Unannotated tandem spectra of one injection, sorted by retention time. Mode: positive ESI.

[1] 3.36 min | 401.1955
330.1123 (59)
316.0894 (45)
315.0878 (55)
307.0956 (34)
293.0801 (41)
282.0886 (37)
278.0826 (32)
276.0775 (33)
271.0983 (36)
269.0840 (45)
263.1060 (41)
254.0583 (44)
250.0605 (32)
248.0824 (81)
221.0563 (37)
219.0820 (33)
218.0727 (31)
217.0869 (81)
208.0513 (52)
187.0727 (31)
184.0485 (32)
167.0683 (100)
165.0711 (35)
159.0781 (44)
156.0595 (83)
152.0461 (40)
144.0554 (44)
107.0482 (33)

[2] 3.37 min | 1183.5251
605.2085 (10)
604.2066 (36)
603.2045 (100)
441.1474 (6)

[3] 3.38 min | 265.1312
217.0888 (17)
209.1151 (11)
205.0873 (12)
190.0627 (40)
175.0373 (23)
173.0604 (55)
160.0495 (14)
157.0642 (12)
156.0911 (11)
156.0579 (31)
155.0582 (32)
147.0449 (25)
145.0642 (45)
144.0558 (15)
134.0734 (11)
131.0467 (11)
130.0399 (20)
128.0603 (51)
127.0587 (12)
117.0719 (31)
116.0571 (33)
115.0536 (100)
109.0633 (15)
103.0541 (28)
102.0466 (32)
91.0540 (28)
75.9681 (11)
46.0570 (11)

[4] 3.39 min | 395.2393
393.1881 (98)
377.1889 (56)
351.1605 (40)
313.1338 (39)
258.7612 (48)
255.0703 (48)
240.9481 (44)
235.1311 (56)
233.1108 (66)
218.9712 (40)
205.0688 (40)
201.0790 (46)
200.0482 (40)
197.1506 (45)
195.8961 (39)
185.1136 (65)
181.0479 (46)
170.0643 (45)
167.0706 (100)
162.9523 (42)
156.1077 (44)
149.0720 (40)
134.9706 (38)
133.0989 (42)
132.0274 (46)
109.1007 (39)
105.0676 (38)
94.9080 (43)

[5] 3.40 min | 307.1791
289.1465 (100)
275.8869 (41)
267.8443 (42)
257.1006 (45)
246.1930 (55)
193.0842 (42)
191.1191 (46)
190.9597 (40)
181.0614 (39)
175.0725 (44)
170.1038 (40)
163.0793 (39)
154.0833 (50)
149.1370 (44)
149.1078 (47)
149.0860 (51)
147.0775 (45)
145.0827 (43)
144.0904 (48)
143.0016 (39)
142.0748 (50)
136.0749 (51)
135.0815 (59)
133.1058 (89)
117.0740 (39)
105.0667 (39)
105.0330 (61)
49.0071 (44)

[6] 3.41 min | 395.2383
393.1891 (100)
353.1870 (53)
331.1491 (61)
285.1825 (45)
277.1302 (54)
267.0821 (42)
256.1195 (49)
244.1100 (47)
223.0806 (40)
211.0643 (44)
209.1113 (43)
207.1788 (39)
196.0995 (48)
193.0853 (54)
189.0820 (41)
185.1108 (42)
180.1095 (47)
167.0694 (82)
167.0341 (43)
161.1349 (51)
153.0650 (62)
149.0180 (43)
141.0563 (39)
128.9811 (42)
109.0592 (65)
99.0424 (39)
96.9393 (46)
50.9187 (49)

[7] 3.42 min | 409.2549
407.2050 (100)
395.2110 (38)
392.2052 (71)
391.2101 (85)
337.1681 (43)
333.7051 (39)
326.1203 (37)
307.2572 (42)
291.1472 (38)
289.0912 (39)
287.9563 (42)
217.1654 (39)
213.0415 (36)
209.0451 (43)
204.0735 (42)
203.0408 (41)
197.1340 (41)
188.0825 (46)
183.1168 (38)
183.0669 (36)
158.0850 (43)
152.0664 (39)
143.0853 (42)
128.0748 (41)
128.0569 (40)
123.0812 (54)
109.0987 (41)
105.0697 (39)

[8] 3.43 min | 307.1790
291.1515 (64)
290.1506 (61)
289.1049 (52)
273.0900 (60)
245.1026 (58)
243.1045 (64)
237.0931 (100)
232.8895 (61)
232.0920 (51)
227.0514 (51)
220.0881 (50)
219.1009 (50)
217.1069 (51)
205.1089 (58)
201.1553 (50)
200.0709 (62)
189.0219 (50)
159.1219 (50)
157.1040 (49)
153.0848 (59)
152.0581 (53)
151.0788 (57)
148.0801 (51)
148.0583 (50)
132.0503 (48)
112.9012 (57)
109.0613 (59)
98.0822 (64)

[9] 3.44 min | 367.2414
365.1930 (100)
349.1966 (37)
349.1503 (18)
347.1814 (25)
338.1518 (22)
324.2593 (22)
315.1466 (20)
259.0686 (18)
251.1203 (22)
251.0877 (21)
233.1111 (24)
229.0454 (20)
225.0154 (19)
205.1345 (18)
205.0975 (20)
194.0893 (18)
191.1082 (25)
179.0389 (18)
165.2119 (22)
163.1226 (24)
161.1350 (18)
151.0739 (18)
145.0851 (24)
136.0826 (19)
123.0460 (19)
112.9984 (18)
107.0501 (22)
106.0689 (18)

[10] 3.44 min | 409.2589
407.2029 (69)
393.2276 (27)
391.2115 (100)
389.1864 (43)
265.0542 (23)
251.1187 (32)
245.0649 (23)
239.0352 (22)
235.0887 (22)
229.1477 (22)
227.0304 (22)
223.0959 (27)
222.0957 (32)
214.0674 (22)
211.0881 (22)
209.0464 (40)
192.0715 (23)
183.1088 (25)
181.0530 (23)
181.0160 (25)
178.1168 (23)
177.0859 (23)
153.1389 (23)
148.0535 (24)
145.0205 (24)
140.0540 (24)
124.0539 (23)
91.0527 (34)

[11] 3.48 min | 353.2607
351.2140 (100)
351.1791 (64)
335.2173 (52)
335.1736 (10)
334.2050 (10)
333.2047 (15)
295.0724 (11)
263.1299 (10)
241.1704 (10)
227.0722 (9)
221.7727 (10)
211.1301 (9)
178.8951 (11)
172.1067 (11)
171.0283 (11)
159.1017 (11)
153.0920 (9)
143.1062 (12)
143.0489 (11)
130.0765 (15)
129.0765 (12)
128.0500 (10)
119.9379 (9)
109.0623 (10)
105.0697 (11)
98.9763 (10)
96.0505 (10)
94.0401 (10)

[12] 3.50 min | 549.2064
535.3079 (25)
413.1477 (23)
365.2000 (20)
350.0880 (20)
347.1644 (20)
337.1903 (21)
335.1814 (19)
309.1636 (32)
307.1505 (100)
305.1361 (26)
284.1589 (33)
277.0957 (19)
269.1320 (31)
267.1524 (60)
265.2727 (20)
255.1400 (19)
238.2178 (21)
221.0370 (26)
205.0840 (19)
204.0733 (19)
181.0491 (34)
179.0691 (19)
178.0900 (21)
161.1027 (23)
151.0726 (24)
151.0432 (21)
133.0648 (20)
132.0547 (19)

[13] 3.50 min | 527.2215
325.0916 (4)
185.0812 (17)
182.0532 (11)
181.0501 (100)
154.0623 (6)
153.0547 (19)
140.0478 (4)
125.0593 (7)

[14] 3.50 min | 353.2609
351.2114 (45)
351.1768 (100)
350.1996 (10)
335.2203 (16)
268.0524 (11)
250.0832 (10)
249.1376 (10)
237.1113 (15)
225.0808 (10)
189.0947 (14)
173.1360 (10)
172.1248 (13)
167.0416 (11)
159.0414 (11)
158.9938 (10)
151.0493 (18)
144.0544 (10)
137.0601 (12)
133.0667 (12)
131.1013 (11)
128.0639 (10)
116.0648 (14)
110.9745 (12)
109.0633 (10)
107.0952 (10)
107.0490 (10)
98.9718 (10)
97.0705 (10)

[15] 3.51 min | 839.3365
550.1731 (16)
533.3281 (10)
495.2981 (11)
481.2795 (12)
479.2179 (11)
451.2551 (12)
411.2058 (11)
409.2155 (17)
353.2196 (10)
343.0985 (12)
293.1006 (10)
275.1572 (15)
247.0922 (19)
205.0474 (12)
199.0581 (14)
193.1227 (10)
185.0803 (12)
183.0565 (12)
182.0532 (21)
181.0497 (100)
167.0730 (12)
155.0724 (15)
153.0578 (12)
152.0447 (11)
151.0397 (60)
141.0510 (10)
123.0789 (12)
107.0469 (11)

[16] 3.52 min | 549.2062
535.2670 (28)
534.1378 (40)
519.1151 (22)
439.0919 (27)
365.1476 (22)
365.0835 (27)
358.0768 (21)
325.1941 (23)
321.1725 (25)
307.1492 (28)
292.1179 (21)
291.0339 (30)
268.1566 (26)
221.0815 (36)
221.0389 (24)
220.0337 (26)
207.0653 (27)
206.0517 (40)
192.0323 (21)
191.0345 (27)
189.1311 (24)
181.0499 (100)
177.0196 (27)
154.0703 (21)
153.0542 (35)
151.0371 (24)
137.0624 (31)
107.0855 (23)

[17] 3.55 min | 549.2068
547.2583 (50)
507.1421 (36)
369.9404 (37)
369.2217 (37)
367.2077 (100)
366.1407 (44)
365.1956 (80)
365.1360 (77)
327.0906 (32)
309.1330 (39)
308.1537 (44)
303.9816 (34)
294.1783 (32)
223.1409 (32)
220.0305 (60)
214.1372 (33)
211.1447 (31)
207.1000 (39)
207.0564 (45)
191.1109 (34)
191.0316 (47)
182.0553 (44)
181.0504 (83)
178.0519 (40)
155.0346 (31)
149.0589 (31)
147.0438 (36)
123.0603 (35)

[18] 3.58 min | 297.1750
279.1401 (55)
237.0922 (62)
231.0846 (29)
223.0764 (79)
220.0892 (29)
219.0788 (52)
218.0755 (63)
211.0763 (100)
210.0631 (35)
205.0667 (25)
204.0878 (47)
203.0818 (31)
199.0755 (30)
198.0655 (34)
197.0574 (39)
195.0786 (38)
194.0741 (56)
190.0787 (27)
189.0671 (65)
181.0669 (38)
176.0616 (23)
169.0662 (23)
165.0688 (77)
155.0899 (29)
153.0703 (30)
151.0405 (24)
131.0491 (28)
119.0839 (27)

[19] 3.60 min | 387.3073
206.1332 (11)
205.1307 (100)
178.1207 (23)

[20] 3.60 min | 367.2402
365.1935 (86)
359.9909 (14)
350.2096 (16)
349.1954 (39)
321.9284 (14)
310.1113 (17)
309.1659 (48)
308.1394 (25)
293.1371 (22)
289.1856 (18)
267.1546 (14)
253.1288 (23)
251.1252 (100)
247.0735 (21)
233.1178 (20)
207.0956 (19)
191.1024 (21)
185.1128 (63)
183.1523 (30)
181.0907 (16)
167.0757 (15)
161.1020 (14)
156.1417 (35)
147.0123 (14)
123.0502 (16)
121.8356 (14)
100.0753 (21)
96.0407 (19)

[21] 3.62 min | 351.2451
349.1936 (60)
349.1841 (34)
333.2033 (100)
294.1847 (28)
289.0875 (25)
276.0848 (28)
252.1251 (23)
250.0989 (26)
242.0140 (24)
235.0913 (38)
234.1198 (31)
232.0795 (23)
207.1470 (24)
195.0953 (32)
191.1065 (26)
187.1154 (22)
168.1099 (25)
166.8283 (24)
161.9941 (25)
161.0918 (30)
151.0400 (24)
147.0773 (22)
139.0788 (26)
133.0680 (29)
128.0679 (24)
108.9698 (25)
91.0530 (24)
68.9520 (31)

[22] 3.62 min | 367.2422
365.1949 (80)
351.1677 (16)
349.1960 (21)
347.1362 (13)
339.1978 (13)
338.1951 (15)
321.1723 (15)
310.1656 (15)
309.1688 (18)
293.1360 (34)
263.1232 (14)
261.1078 (15)
261.0854 (16)
253.1292 (19)
252.1313 (27)
251.1245 (100)
249.1469 (16)
233.1221 (22)
209.0432 (20)
208.0869 (13)
191.0804 (26)
185.1283 (18)
185.1079 (20)
144.0547 (22)
138.1026 (13)
127.0057 (14)
91.0559 (13)
62.0813 (13)

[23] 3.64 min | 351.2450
349.1949 (100)
349.1563 (67)
333.2044 (96)
326.2960 (26)
313.1654 (29)
303.7742 (31)
301.1079 (30)
263.1718 (27)
249.1565 (30)
247.0782 (50)
235.0925 (83)
234.1277 (28)
233.1108 (25)
217.0568 (29)
214.0526 (25)
211.1271 (39)
203.0903 (31)
181.0772 (33)
181.0500 (28)
179.0627 (26)
178.0635 (26)
165.0790 (28)
160.1619 (26)
152.0554 (32)
147.1498 (29)
144.8910 (37)
142.0803 (27)
133.0667 (28)

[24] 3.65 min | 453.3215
451.2636 (100)
435.2717 (32)
393.2298 (13)
365.2530 (10)
355.1365 (11)
335.1850 (15)
335.1523 (11)
281.1367 (15)
279.1219 (10)
277.1367 (12)
273.1258 (12)
245.0708 (10)
213.0443 (10)
205.1400 (10)
194.0856 (10)
193.1449 (12)
179.0733 (11)
174.0923 (11)
168.0997 (13)
165.0890 (11)
165.0592 (10)
158.0649 (10)
149.0601 (14)
149.0276 (10)
147.0436 (10)
112.0785 (10)
111.0849 (10)
107.0808 (12)

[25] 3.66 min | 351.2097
351.2146 (100)
349.2061 (10)
335.1663 (6)
333.1973 (22)
321.1617 (7)
294.1733 (5)
238.8015 (5)
236.0956 (5)
235.0934 (41)
229.0743 (5)
213.0966 (6)
212.1137 (7)
185.1378 (6)
185.0945 (6)
183.0737 (5)
183.0415 (6)
175.1120 (6)
171.1038 (5)
169.0835 (7)
168.0662 (5)
166.0973 (5)
160.0802 (5)
148.0969 (7)
135.0746 (6)
119.0857 (6)
105.0666 (10)
94.0382 (7)
48.0471 (6)

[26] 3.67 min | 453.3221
451.2657 (100)
436.2649 (13)
435.2663 (27)
434.2496 (15)
433.2485 (24)
415.2513 (16)
394.2292 (18)
393.1874 (12)
359.1502 (12)
331.1888 (12)
295.1852 (12)
274.0963 (12)
269.1248 (14)
266.1481 (12)
252.0495 (12)
251.1632 (18)
248.0686 (14)
233.1204 (12)
225.0272 (13)
215.1014 (12)
207.0840 (12)
202.9869 (15)
202.0502 (12)
177.0555 (41)
171.0804 (12)
137.0637 (21)
123.0441 (23)
101.0605 (12)

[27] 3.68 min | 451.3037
449.2477 (83)
435.2674 (96)
434.2531 (40)
433.2479 (100)
423.2354 (38)
421.2181 (45)
391.2127 (37)
343.0986 (43)
335.1434 (44)
299.0205 (40)
253.1398 (37)
251.1568 (58)
249.1457 (49)
238.0061 (38)
218.9388 (36)
208.0998 (38)
201.1240 (41)
187.1019 (36)
181.0889 (69)
180.0825 (35)
170.0726 (51)
167.0699 (44)
159.1142 (40)
152.0652 (37)
151.0752 (54)
145.1009 (51)
123.0411 (49)
121.0671 (37)

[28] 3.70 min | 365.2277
363.2094 (100)
363.1767 (94)
349.1938 (51)
347.1763 (37)
309.1841 (37)
292.0672 (40)
289.8184 (46)
267.1546 (38)
251.2419 (55)
249.9009 (38)
241.0838 (37)
227.1470 (62)
227.0601 (44)
205.1357 (40)
203.1058 (44)
197.0584 (37)
183.1005 (70)
181.0853 (37)
167.0695 (47)
163.1097 (54)
157.0734 (39)
145.1051 (45)
137.0601 (47)
119.0860 (41)
107.0458 (36)
95.0862 (40)
68.8859 (37)
46.9616 (40)

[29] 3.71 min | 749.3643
617.2504 (99)
589.3607 (81)
589.2992 (94)
542.3345 (80)
467.1382 (77)
451.2406 (79)
449.2095 (88)
425.2393 (77)
419.2149 (91)
386.2133 (90)
342.1947 (75)
337.1062 (97)
323.1535 (87)
255.1217 (76)
251.0842 (78)
231.1444 (71)
219.1358 (69)
217.0831 (80)
203.1051 (88)
199.1098 (84)
185.1035 (70)
181.0488 (85)
180.1205 (73)
173.0600 (92)
137.0600 (99)
121.0635 (82)
107.0508 (100)
105.0699 (80)

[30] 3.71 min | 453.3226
451.2629 (100)
437.3058 (14)
436.2691 (15)
435.2652 (35)
433.2510 (18)
414.0453 (12)
337.7162 (14)
285.1207 (12)
279.1470 (14)
275.0351 (12)
267.1577 (25)
252.1314 (12)
229.0615 (13)
209.0728 (19)
209.0489 (12)
201.0591 (12)
189.0884 (11)
187.0882 (14)
181.0552 (16)
171.0828 (12)
166.0598 (13)
165.0506 (12)
157.0934 (11)
155.0715 (12)
153.0909 (15)
137.0173 (12)
109.0985 (15)
107.0787 (12)

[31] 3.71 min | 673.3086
669.4045 (9)
367.2182 (11)
349.1981 (13)
349.1529 (9)
335.1767 (13)
331.1812 (9)
313.1002 (13)
309.1625 (8)
295.0865 (8)
289.1700 (9)
285.1179 (10)
232.1307 (8)
221.1157 (9)
199.0589 (11)
183.1153 (9)
182.0520 (28)
181.0490 (100)
175.1100 (8)
169.0509 (20)
159.1141 (9)
153.0527 (10)
152.0399 (11)
151.0383 (99)
142.0257 (9)
137.0581 (33)
125.0600 (16)
119.0849 (9)
108.0223 (12)

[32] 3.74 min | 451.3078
449.2486 (100)
435.2750 (59)
433.2570 (77)
417.2539 (35)
393.2290 (42)
365.2276 (64)
361.1883 (29)
349.2002 (44)
333.1627 (32)
281.1004 (41)
280.1843 (29)
277.1364 (29)
273.1491 (47)
273.0867 (29)
252.1318 (46)
250.1685 (30)
239.1356 (41)
227.1173 (29)
223.0789 (46)
207.0930 (29)
205.1203 (47)
183.0335 (42)
182.1817 (29)
176.0580 (30)
173.0993 (31)
163.0845 (29)
154.0952 (32)
149.0562 (45)

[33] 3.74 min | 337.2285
335.1817 (100)
317.1667 (14)
293.1492 (27)
286.2447 (16)
279.1600 (21)
249.1460 (21)
233.1566 (16)
215.1423 (15)
210.0568 (19)
208.0786 (16)
207.1187 (21)
189.0902 (14)
189.0547 (19)
180.0674 (14)
167.0704 (17)
164.0280 (21)
163.0362 (16)
159.0416 (14)
157.0641 (13)
156.0919 (14)
155.0371 (17)
153.0700 (13)
152.9814 (14)
143.0879 (19)
141.0701 (14)
125.0950 (13)
98.0468 (13)
63.0582 (19)

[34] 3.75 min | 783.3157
440.1423 (100)
437.2523 (42)
421.2360 (36)
331.1156 (61)
315.1934 (37)
305.2022 (36)
305.0896 (54)
291.1664 (38)
266.1548 (36)
264.1472 (46)
221.1199 (36)
209.0751 (39)
203.1081 (41)
201.1290 (48)
194.1302 (43)
192.0798 (44)
181.0502 (72)
179.1023 (45)
175.1131 (36)
167.0732 (47)
160.0783 (49)
151.0751 (45)
129.0692 (45)
123.0823 (42)
117.0709 (58)
109.1008 (46)
105.0696 (68)
93.0715 (37)

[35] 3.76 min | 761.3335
435.2355 (5)
417.1445 (6)
401.1530 (5)
343.1080 (12)
337.1958 (4)
331.1163 (4)
330.1104 (5)
325.0960 (8)
321.1230 (4)
207.0682 (8)
205.0871 (4)
199.0616 (8)
182.0526 (13)
181.0501 (100)
167.0692 (18)
159.1211 (4)
155.0687 (9)
153.0501 (6)
140.0457 (10)
137.0554 (4)
93.0708 (4)

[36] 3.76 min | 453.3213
451.2655 (100)
450.7514 (10)
450.2561 (24)
436.2779 (12)
435.2656 (56)
433.2580 (19)
350.2029 (10)
335.1811 (13)
307.1841 (10)
249.1474 (10)
247.1770 (11)
247.1457 (10)
245.1160 (15)
225.1020 (15)
221.1544 (10)
211.1002 (17)
199.0148 (10)
194.1274 (11)
181.0891 (10)
169.0979 (10)
169.0778 (11)
167.0693 (18)
165.0955 (11)
146.1506 (10)
145.0612 (12)
125.0326 (10)
106.9575 (12)
93.0689 (11)

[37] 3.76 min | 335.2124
300.3152 (70)
269.1347 (68)
249.0187 (65)
243.0829 (100)
206.1469 (63)
195.0789 (65)
193.0843 (59)
191.1164 (73)
179.0762 (85)
179.0522 (61)
178.0717 (66)
173.0943 (63)
165.0731 (86)
164.0764 (59)
161.9792 (66)
156.1931 (70)
156.0515 (70)
153.0932 (72)
144.0928 (68)
144.0570 (59)
130.9717 (59)
130.0448 (68)
128.0457 (61)
123.1078 (73)
122.0378 (86)
109.0655 (65)
104.9353 (68)
91.0568 (72)

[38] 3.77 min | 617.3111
380.2341 (51)
375.1501 (63)
366.0898 (47)
351.2138 (59)
349.2042 (100)
337.1917 (57)
335.1831 (53)
335.0959 (94)
327.1172 (64)
309.1630 (55)
305.1725 (52)
298.0961 (51)
295.2054 (56)
256.1447 (52)
251.0999 (47)
249.1450 (60)
195.0620 (53)
190.0612 (46)
181.1067 (46)
181.0474 (68)
176.0419 (46)
173.0535 (60)
170.1062 (51)
133.0644 (52)
131.0876 (63)
119.0543 (54)
95.0474 (49)
64.9609 (55)

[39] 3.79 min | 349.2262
347.2388 (43)
333.1957 (78)
331.1870 (44)
290.1501 (43)
287.1770 (42)
255.1527 (50)
245.0459 (50)
233.0135 (42)
221.1185 (71)
215.1369 (43)
207.0984 (44)
196.1076 (44)
191.0996 (44)
183.1139 (42)
182.0526 (50)
173.0590 (58)
168.0918 (54)
161.0716 (49)
143.0918 (54)
142.9253 (49)
135.0536 (61)
130.0741 (44)
122.0371 (100)
118.9728 (44)
117.0703 (47)
102.9624 (42)
95.0843 (49)
59.9995 (54)

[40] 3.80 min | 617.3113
615.2463 (64)
615.2335 (34)
568.0043 (33)
449.2755 (33)
379.2104 (57)
351.2138 (50)
335.1813 (53)
335.0961 (100)
303.1158 (44)
257.1099 (34)
255.2003 (32)
249.0873 (36)
239.0656 (37)
235.0883 (33)
221.1074 (32)
220.0966 (33)
215.0749 (32)
191.0630 (41)
179.0795 (34)
173.0617 (36)
167.1161 (36)
167.0632 (39)
146.9809 (35)
131.0851 (50)
121.1028 (48)
119.0842 (65)
107.0461 (72)
105.0682 (34)

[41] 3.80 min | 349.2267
347.1832 (52)
333.1950 (48)
288.9150 (57)
288.2597 (50)
251.0913 (54)
243.0917 (56)
209.1553 (50)
207.0940 (52)
204.0619 (50)
199.0733 (51)
191.1381 (64)
189.1200 (50)
179.0093 (48)
170.9709 (48)
169.0970 (59)
163.0690 (50)
155.0531 (52)
153.0615 (70)
149.0931 (55)
145.0992 (49)
145.0681 (79)
142.0764 (53)
123.0458 (48)
122.0749 (51)
120.0772 (48)
117.0696 (47)
105.0696 (100)
93.0718 (51)

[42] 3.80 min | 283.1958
218.9828 (9)
215.0865 (9)
213.0836 (17)
211.0718 (20)
196.1187 (10)
192.0932 (9)
189.1276 (9)
180.0858 (9)
178.0740 (12)
172.1221 (9)
172.0830 (9)
170.0310 (11)
169.0636 (9)
166.0971 (10)
155.0616 (9)
150.9832 (12)
136.9669 (9)
133.0650 (9)
121.0637 (9)
116.0648 (10)
115.0523 (19)
109.0300 (10)
108.0546 (17)
107.0496 (100)
105.0707 (10)
103.0451 (10)
91.0525 (9)
45.0317 (10)

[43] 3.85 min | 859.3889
451.2779 (13)
445.2562 (13)
443.1570 (17)
442.1616 (26)
441.1507 (100)
401.2260 (13)
384.1359 (13)
316.2058 (15)
299.1978 (13)
293.1601 (13)
239.1311 (14)
205.0496 (13)
193.1252 (17)
183.1166 (16)
168.0685 (13)
167.0714 (12)
161.0967 (13)
159.1167 (15)
158.1047 (15)
157.1037 (16)
151.0345 (16)
147.0789 (23)
146.0925 (17)
141.0710 (19)
129.0711 (12)
125.0613 (15)
117.0673 (15)
105.0670 (21)

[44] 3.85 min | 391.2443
389.2509 (69)
389.1966 (47)
333.1708 (56)
319.7482 (36)
297.0748 (34)
277.1052 (37)
258.1404 (45)
233.1166 (53)
227.0749 (34)
221.0504 (35)
206.0779 (35)
203.0007 (36)
193.0722 (37)
190.0755 (33)
184.1216 (34)
184.0919 (36)
184.0191 (36)
173.1320 (42)
167.0675 (100)
166.0535 (33)
164.0531 (34)
161.0597 (33)
157.1809 (34)
154.0850 (35)
153.0537 (40)
131.0852 (32)
107.9942 (36)
105.0328 (34)

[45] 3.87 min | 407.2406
407.2373 (29)
389.1881 (16)
364.0845 (11)
360.0774 (11)
333.2144 (11)
319.1867 (11)
309.1663 (15)
307.1103 (11)
293.1369 (26)
265.1418 (19)
263.1812 (11)
261.1174 (11)
252.1275 (13)
251.1607 (13)
251.1253 (100)
249.1428 (13)
234.1194 (12)
233.1123 (31)
229.0660 (11)
215.0719 (13)
207.0919 (15)
191.0748 (14)
188.9532 (12)
182.1089 (14)
167.0658 (28)
149.0590 (15)
143.0275 (15)
125.0946 (11)

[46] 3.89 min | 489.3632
441.3058 (57)
251.1788 (52)
237.1537 (49)
215.1492 (59)
211.1329 (54)
209.1232 (49)
205.1286 (53)
203.1386 (49)
201.1267 (100)
187.1508 (48)
187.1142 (85)
183.1211 (64)
175.1094 (59)
173.1317 (49)
163.1120 (69)
162.1019 (52)
161.0971 (50)
159.1144 (71)
159.0797 (76)
151.1104 (67)
147.0806 (50)
145.1011 (75)
143.0860 (54)
136.0817 (48)
135.0806 (66)
131.0895 (62)
123.0826 (90)
107.0875 (90)

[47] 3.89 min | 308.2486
290.2155 (52)
262.2144 (15)
220.2383 (15)
219.1684 (14)
205.1332 (15)
202.1264 (14)
199.1183 (13)
192.1413 (20)
189.1241 (14)
187.0121 (14)
179.1319 (37)
178.1201 (21)
148.0775 (13)
147.0798 (15)
137.0810 (16)
136.0754 (100)
130.0674 (14)
128.1626 (13)
125.0169 (15)
123.0706 (24)
120.0816 (14)
118.0658 (13)
117.0546 (14)
115.0547 (14)
105.0724 (23)
89.0630 (14)
88.9880 (14)
74.9162 (14)

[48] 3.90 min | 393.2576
391.2094 (100)
373.1945 (32)
373.0216 (30)
351.2089 (23)
333.1664 (36)
309.1631 (24)
268.1436 (23)
228.1362 (35)
213.0559 (23)
211.0347 (25)
206.1409 (24)
205.0090 (28)
196.0966 (24)
181.0678 (25)
181.0131 (25)
167.0709 (23)
159.1161 (31)
151.0811 (24)
147.0822 (23)
145.1017 (23)
133.0851 (24)
131.0813 (25)
131.0444 (24)
123.0856 (26)
123.0480 (24)
121.0599 (24)
107.0876 (28)
74.9523 (26)

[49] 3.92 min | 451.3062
449.2436 (100)
433.2522 (33)
393.2219 (64)
377.1913 (27)
371.2264 (27)
366.1862 (22)
337.2087 (32)
335.1807 (61)
309.1709 (32)
276.0751 (23)
251.1199 (25)
249.1443 (32)
249.1055 (48)
245.1234 (22)
239.1642 (23)
237.1082 (27)
192.0521 (24)
191.1011 (56)
183.0979 (21)
181.0516 (24)
180.0566 (22)
179.1079 (23)
175.1014 (22)
163.1142 (25)
157.1313 (24)
157.1025 (22)
135.0561 (23)
125.0935 (21)

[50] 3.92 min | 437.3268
435.2696 (61)
435.2346 (100)
434.2277 (14)
419.2781 (12)
409.1320 (13)
391.2085 (15)
377.8805 (13)
377.2317 (23)
367.2029 (14)
359.1765 (18)
345.0943 (14)
335.1742 (14)
335.0540 (13)
319.1587 (18)
275.1375 (12)
267.0832 (11)
261.1498 (12)
249.1440 (12)
238.1228 (14)
225.0153 (11)
177.0562 (11)
167.0922 (11)
157.1288 (13)
156.0961 (12)
121.1074 (12)
120.0904 (11)
119.0835 (19)
108.0532 (14)

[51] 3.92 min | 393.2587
391.2104 (100)
375.2126 (49)
374.2055 (32)
373.1992 (57)
333.1653 (35)
276.1875 (29)
270.1467 (28)
255.1465 (28)
251.1297 (31)
239.1464 (27)
183.1060 (31)
182.0876 (26)
167.0713 (52)
165.1274 (52)
165.0763 (26)
161.1298 (33)
159.1146 (26)
156.0536 (26)
147.0389 (25)
138.9852 (29)
137.1044 (30)
135.0145 (33)
125.1281 (30)
123.0415 (25)
121.0643 (26)
117.8801 (31)
107.0891 (25)
107.0623 (28)

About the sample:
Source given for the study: LapTop
Mass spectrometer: maXis
Study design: 47 runs from 96-well plate positions, measured on a maXis instrument.
Study: LapTop v2
Accession: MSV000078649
